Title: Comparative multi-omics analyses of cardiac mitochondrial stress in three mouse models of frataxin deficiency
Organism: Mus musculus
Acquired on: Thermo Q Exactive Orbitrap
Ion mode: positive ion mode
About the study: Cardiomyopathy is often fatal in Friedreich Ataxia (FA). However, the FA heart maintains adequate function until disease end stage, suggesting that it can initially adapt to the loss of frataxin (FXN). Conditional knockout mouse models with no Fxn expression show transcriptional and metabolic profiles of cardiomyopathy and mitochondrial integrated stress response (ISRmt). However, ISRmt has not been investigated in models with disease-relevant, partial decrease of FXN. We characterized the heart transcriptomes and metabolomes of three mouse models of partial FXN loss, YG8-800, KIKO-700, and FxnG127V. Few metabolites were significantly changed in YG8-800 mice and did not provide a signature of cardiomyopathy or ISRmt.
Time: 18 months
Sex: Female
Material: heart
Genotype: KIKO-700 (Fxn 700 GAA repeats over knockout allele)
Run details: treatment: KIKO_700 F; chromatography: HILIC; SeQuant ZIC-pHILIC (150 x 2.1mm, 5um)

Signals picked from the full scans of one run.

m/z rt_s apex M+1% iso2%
322.006 524 7.2e4 - -
98.975 524 7.1e4 - -
223.042 524 6.8e4 - -
265.956 524 5.1e4 - -
420.971 524 4.7e4 - -
341.992 524 4.2e4 - -
94.045 524 4.2e4 - -
404.993 524 4.2e4 - -
206.028 525 2.2e5 - -
128.071 525 1.4e5 - -
189.123 525 9.4e4 - -
254.996 525 7.7e4 - -
329.006 525 7.1e4 - -
103.039 525 6.8e4 - -
304.008 525 5.7e4 - -
325.019 525 5.3e4 - -
185.022 526 1.8e5 - -
247.004 526 1.7e5 - -
390.260 526 1.4e5 - -
168.123 526 6.1e4 - -
197.008 526 4.4e4 - -
162.091 528 2.4e5 - -
285.130 528 2.0e5 - -
223.008 528 6.9e4 - -
154.061 528 4.0e4 - -
288.030 528 3.2e4 - -
160.125 529 2.6e5 - -
184.046 529 2.0e5 - -
162.166 529 1.5e5 - -
144.066 529 1.4e5 - -
200.069 529 1.0e5 - -
162.100 530 3.2e5 - -
102.091 530 1.6e5 - -
160.120 530 1.4e5 - -
260.081 530 1.2e5 - -
240.066 530 9.0e4 - -
101.060 530 6.3e4 - -
182.115 531 3.5e5 - -
319.259 531 3.1e5 - -
244.103 531 1.5e5 - -
153.066 531 9.2e4 - -
125.021 531 4.3e4 - -
82.053 533 3.0e5 - -
354.285 533 8.4e4 - -
307.223 534 1.2e5 - -
209.059 534 7.2e4 - -
140.034 534 4.6e4 - -
263.233 535 3.3e5 - -
162.095 535 2.0e5 - -
162.168 535 1.5e5 - -
305.027 535 1.3e5 - -
162.615 535 9.4e4 - -
162.084 535 8.7e4 - -
182.026 535 7.4e4 - -
104.102 536 2.2e5 - -
162.098 536 2.0e5 - -
245.181 536 1.8e5 - -
104.113 536 1.3e5 - -
84.044 536 1.2e5 - -
343.234 536 1.1e5 - -
407.128 536 1.1e5 - -
280.982 536 8.8e4 - -
207.207 536 4.9e4 - -
223.024 536 4.2e4 - -
165.054 537 2.5e5 - -
162.126 537 2.5e5 - -
270.202 537 1.4e5 - -
221.186 537 1.1e5 - -
758.220 537 7.8e4 - -
384.055 537 7.7e4 - -
423.103 537 5.0e4 - -
426.078 537 3.8e4 - -
462.176 539 2.0e5 - -
212.128 539 1.7e5 - -
232.170 539 1.4e5 - -
87.044 539 8.7e4 - -
85.028 539 3.2e4 - -
226.045 540 4.8e4 - -
157.097 540 4.5e4 - -
325.124 540 4.0e4 - -
327.008 540 3.5e4 - -
499.112 541 1.5e5 - -
162.140 541 1.4e5 - -
173.092 541 9.5e4 - -
347.106 541 3.9e4 - -
365.177 541 3.8e4 - -
107.070 541 3.5e4 - -
183.085 542 2.5e5 - -
264.050 542 2.1e5 - -
446.199 542 2.0e5 23 -
248.036 542 1.1e5 - -
104.067 542 8.8e4 - -
286.075 542 8.8e4 - -
136.076 544 3.0e5 - -
344.098 544 2.5e5 - -
74.060 544 2.1e5 - -
144.102 544 1.7e5 - -
115.087 544 1.5e5 - -
128.107 544 1.3e5 - -
439.091 544 1.3e5 - -
